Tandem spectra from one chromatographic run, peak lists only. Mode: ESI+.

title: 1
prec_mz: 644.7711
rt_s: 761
mz: [135.1238,135.1493,136.1171,138.1377,176.8366,182.1233,202.1757,247.3095,262.3163,265.3331,282.3535,294.3683,301.2745,370.4543,482.6680,612.7761,642.7989,644.7745]
I: [752,1618,673,809,696,775,718,616,809,684,1642,764,638,752,650,912,1003,9999]

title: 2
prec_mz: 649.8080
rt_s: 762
mz: [94.0898,139.1256,166.1560,179.2107,245.1664,266.3324,291.3541,305.9579,335.3700,412.4152,482.6638,494.7069,495.6972,564.8464,630.7849,634.8363,646.7953,647.7835]
I: [4614,4614,5556,4528,4443,5385,4956,5385,4614,4528,4528,6835,5639,4528,9486,4528,9999,5981]

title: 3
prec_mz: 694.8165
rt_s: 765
mz: [114.0725,167.0568,182.1824,184.1681,291.1676,311.2210,325.3817,387.3334,427.7929,483.6587,494.7032,510.7071,532.6558,591.6757,690.9898,691.9722,692.8043,694.8126]
I: [1034,1084,1018,1215,952,1051,1313,1001,1001,1199,2380,1182,1034,985,1313,2217,1395,9999]

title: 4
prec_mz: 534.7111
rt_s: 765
mz: [55.8988,124.1196,125.1271,136.1589,142.1362,209.1434,236.1521,263.2338,291.2965,311.2701,356.1694,422.7053,437.9763,477.5500,518.7086,520.7269,532.6927,534.7114]
I: [4277,3957,2942,3100,3476,3689,3100,3423,3154,3796,3530,4438,3423,3369,3208,3584,9999,8983]

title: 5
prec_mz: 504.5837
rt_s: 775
mz: [124.1068,254.3155,256.3023,258.3096,268.3383,302.1009,352.4061,378.1193,429.3445,444.8461,446.3945,447.3401,457.8237,458.4109,459.5437,476.5567,502.5534,504.5827]
I: [1141,1064,1616,1064,1083,1141,1578,1255,1216,1141,1350,1255,1578,989,1273,1160,1863,9999]

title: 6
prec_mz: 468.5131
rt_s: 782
mz: [141.1669,162.9991,174.9397,176.1169,207.0209,228.2293,237.1045,240.2656,242.2869,254.2842,255.2829,341.1954,357.2302,427.4725,436.4787,452.4572,466.5335,468.5063]
I: [2040,1671,1529,1728,1557,1926,1501,1728,2861,1841,2690,1841,1615,1529,2464,1643,9999,6513]

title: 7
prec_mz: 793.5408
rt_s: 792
mz: [125.0043,130.0973,147.0779,175.8195,184.0725,185.0696,186.0747,339.2789,518.8235,605.5319,607.5512,666.4786,667.4869,725.5587,726.5494,727.5694,734.5760,789.6300]
I: [417,597,417,500,9999,1355,778,424,486,479,459,570,521,1481,584,882,549,431]

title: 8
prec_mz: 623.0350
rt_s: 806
mz: [149.9413,201.2481,221.0839,319.0960,333.9474,351.9465,384.7590,476.0042,477.9755,479.8413,494.0573,495.9767,510.9040,522.8162,539.9953,540.0822,620.3043,623.0332]
I: [2602,2785,2602,3149,3560,3242,3698,2649,2649,2693,2831,2602,2602,2649,9999,3242,2649,9865]

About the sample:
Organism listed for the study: Pseudomonas aeruginosa group
Acquired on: maXis
Study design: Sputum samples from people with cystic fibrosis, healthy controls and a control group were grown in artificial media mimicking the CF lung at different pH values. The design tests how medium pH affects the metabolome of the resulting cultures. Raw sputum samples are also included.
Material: sputum culture in artificial CF medium
Setting: pH 5.5
Project: WinCF pH Experiments
